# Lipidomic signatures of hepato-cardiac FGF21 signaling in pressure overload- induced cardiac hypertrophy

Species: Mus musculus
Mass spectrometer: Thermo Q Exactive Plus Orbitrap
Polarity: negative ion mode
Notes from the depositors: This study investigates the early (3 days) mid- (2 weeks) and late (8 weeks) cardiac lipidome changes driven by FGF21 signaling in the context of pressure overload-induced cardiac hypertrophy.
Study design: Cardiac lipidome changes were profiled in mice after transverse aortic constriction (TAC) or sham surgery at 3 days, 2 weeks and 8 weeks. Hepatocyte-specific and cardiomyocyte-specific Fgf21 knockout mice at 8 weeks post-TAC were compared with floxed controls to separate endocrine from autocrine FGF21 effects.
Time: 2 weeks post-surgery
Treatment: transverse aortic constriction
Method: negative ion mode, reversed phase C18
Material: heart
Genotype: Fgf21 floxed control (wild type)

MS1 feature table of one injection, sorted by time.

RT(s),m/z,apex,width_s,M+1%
977,193.8530,7.9e4,8,-
977,1180.3874,7.6e4,4,-
977,164.8880,7.5e4,8,-
977,182.8606,7.4e4,10,-
977,501.0365,7.3e4,25,-
977,349.0136,6.8e4,16,-
977,240.8707,6.8e4,7,-
977,182.8556,6.7e4,13,-
977,161.8884,6.6e4,6,-
978,172.8292,2.3e5,6,-
978,191.8577,1.9e5,6,-
978,673.4824,1.9e5,93,-
978,1002.8513,1.6e5,3,63
978,244.8971,1.5e5,6,-
978,218.8753,1.3e5,6,-
978,160.9727,1.3e5,148,-
978,737.9975,1.2e5,5,143
978,194.8526,1.2e5,6,-
978,171.8842,1.1e5,6,-
978,174.8599,9.9e4,11,-
978,174.8279,9.9e4,4,-
978,219.8748,9.6e4,6,-
978,191.8558,9.4e4,6,-
978,235.8199,8.1e4,8,-
978,220.8725,7.5e4,5,-
978,179.8591,7.2e4,11,-
979,701.9975,1.1e5,5,-
979,214.9932,6.9e4,13,-
980,178.8577,1.2e5,3,-
981,976.8358,3.4e5,3,72
981,701.4952,1.0e5,6,42
982,1439.0218,8.3e4,6,57
985,1457.0318,2.1e5,12,-
988,1483.0475,1.2e5,10,52
988,199.8503,1.0e5,15,-
989,1458.0351,1.1e5,12,-
990,876.8044,9.2e4,3,74
992,990.8513,2.2e5,4,62
992,902.8200,9.4e4,4,-
992,1418.0130,6.9e4,7,78
992,383.0157,6.5e4,114,-
994,340.9409,3.3e5,8,26
995,159.9776,1.4e5,146,-
995,190.8874,6.5e4,15,-
995,291.0077,9.3e4,137,-
995,387.0269,9.2e4,34,-
995,674.4857,8.1e4,56,-
995,753.5263,8.1e4,4,-
995,351.0093,7.4e4,49,-
995,251.8853,6.8e4,6,-
996,174.9550,2.9e5,10,-
996,164.8383,2.6e5,6,-
996,242.1761,2.5e5,6,-
996,162.8413,2.4e5,7,-
996,173.8680,2.3e5,4,-
996,197.9623,2.3e5,5,-
996,293.1764,2.2e5,53,22
996,342.8557,2.2e5,6,-
996,723.4796,2.2e5,5,98
996,183.8969,2.0e5,6,-
996,193.8528,1.9e5,9,-
996,200.9392,1.7e5,8,-
996,341.8581,1.7e5,7,-
996,340.8601,1.5e5,5,-
996,203.9402,1.5e5,15,-
996,175.8651,1.4e5,4,-
996,201.1124,1.4e5,6,-
996,159.0650,1.4e5,6,-
996,261.9144,1.3e5,6,-
996,215.0919,1.2e5,6,-
996,173.0808,1.2e5,7,-
996,162.8923,1.2e5,7,-
996,173.0444,1.2e5,6,-
996,169.8303,1.1e5,5,-
996,341.0045,1.0e5,149,-
996,162.9126,1.0e5,7,-
996,243.1601,9.9e4,8,-
996,332.8274,9.4e4,7,-
996,331.8295,9.0e4,6,-
996,196.9006,8.7e4,6,-
996,194.9050,8.5e4,5,-
996,160.8915,8.5e4,8,-
996,322.7982,8.3e4,7,-
996,162.8872,8.3e4,6,-
996,337.0300,8.1e4,31,-
996,223.9841,7.6e4,7,-
996,215.1283,7.2e4,8,-
996,287.1140,7.0e4,5,-
996,185.0810,6.9e4,10,-
996,201.0760,6.8e4,12,-
996,240.8707,6.6e4,9,-
996,157.0494,6.6e4,37,-
996,737.9973,6.5e4,5,-
997,194.8525,3.6e5,8,-
997,259.9011,3.3e5,31,-
997,174.8279,2.4e5,8,-
997,201.9400,2.4e5,10,-
997,198.9410,2.3e5,13,-
997,187.0966,2.2e5,6,-
997,191.8559,1.8e5,10,-
